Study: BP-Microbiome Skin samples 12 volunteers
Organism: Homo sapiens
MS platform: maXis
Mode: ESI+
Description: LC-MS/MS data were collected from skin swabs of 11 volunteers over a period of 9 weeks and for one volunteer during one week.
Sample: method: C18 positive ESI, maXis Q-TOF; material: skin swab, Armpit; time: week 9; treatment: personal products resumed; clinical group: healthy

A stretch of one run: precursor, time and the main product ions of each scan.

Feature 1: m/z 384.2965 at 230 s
1) peak 117.0897 10000
2) peak 135.0812 3972
3) peak 233.1742 6304
4) peak 275.0616 4453
5) peak 301.1478 4109
6) peak 314.6604 4453
7) peak 359.2421 3972
8) peak 366.2958 4453
9) peak 367.2748 8696
10) peak 368.9219 3972

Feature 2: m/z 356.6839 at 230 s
1) peak 105.1124 4795
2) peak 137.1290 4521
3) peak 139.0750 4658
4) peak 140.0755 4590
5) peak 184.0727 10000
6) peak 253.1719 4590
7) peak 258.1176 5889
8) peak 268.1616 4658
9) peak 307.0931 5342
10) peak 356.6842 9453

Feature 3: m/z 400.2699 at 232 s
1) peak 99.0816 2463
2) peak 162.1165 2947
3) peak 165.0837 2849
4) peak 169.0328 2610
5) peak 173.1306 2705
6) peak 175.1374 2754
7) peak 189.1195 2947
8) peak 217.1210 2463
9) peak 261.0866 3237
10) peak 400.2668 10000

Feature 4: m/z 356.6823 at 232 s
1) peak 104.1050 4751
2) peak 116.0168 6523
3) peak 117.0361 4468
4) peak 162.0203 4468
5) peak 163.1051 4114
6) peak 184.0728 10000
7) peak 195.1380 4397
8) peak 219.1262 4326
9) peak 268.1584 4326
10) peak 348.1869 4185

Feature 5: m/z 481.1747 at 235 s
1) peak 111.0834 5972
2) peak 164.9277 5449
3) peak 173.1278 4702
4) peak 187.1432 4702
5) peak 256.2140 4924
6) peak 273.2180 9551
7) peak 427.1400 10000
8) peak 445.1566 6196
9) peak 463.1700 8955
10) peak 481.1766 8281

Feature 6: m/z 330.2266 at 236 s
1) peak 135.1202 4893
2) peak 149.0589 10000
3) peak 155.1066 4605
4) peak 171.1144 4535
5) peak 181.1279 4966
6) peak 195.0850 4605
7) peak 201.1229 4319
8) peak 209.1190 7842
9) peak 267.2282 4535
10) peak 295.2361 4893

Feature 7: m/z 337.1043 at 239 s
1) peak 160.0852 7884
2) peak 168.0958 6757
3) peak 171.1378 10000
4) peak 177.1133 8729
5) peak 223.1048 7884
6) peak 275.1206 6337
7) peak 309.0782 6757
8) peak 335.0408 7323
9) peak 335.1682 10000
10) peak 335.1937 7042

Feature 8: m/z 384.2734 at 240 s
1) peak 77.0063 2693
2) peak 99.0439 2030
3) peak 109.1040 2399
4) peak 115.0531 2362
5) peak 123.0421 2546
6) peak 135.0764 2324
7) peak 197.0363 2030
8) peak 265.1073 2030
9) peak 351.2164 2583
10) peak 384.2743 10000

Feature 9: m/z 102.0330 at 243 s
1) peak 79.0168 5132
2) peak 88.0227 6572
3) peak 90.5256 7388
4) peak 99.5305 10000

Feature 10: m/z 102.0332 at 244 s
1) peak 76.0793 857
2) peak 97.0293 10000

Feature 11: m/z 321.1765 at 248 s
1) peak 121.0660 4689
2) peak 135.0787 6561
3) peak 156.0812 8594
4) peak 229.0769 6409
5) peak 234.1839 9531
6) peak 276.1934 5158
7) peak 287.2133 10000
8) peak 304.1562 7967
9) peak 305.2215 6251
10) peak 308.3098 9379

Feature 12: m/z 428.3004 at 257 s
1) peak 85.0271 683
2) peak 99.0867 750
3) peak 99.1034 795
4) peak 123.1226 683
5) peak 226.1799 1064
6) peak 295.2195 695
7) peak 369.8962 750
8) peak 377.2780 649
9) peak 395.2875 1064
10) peak 428.3029 10000
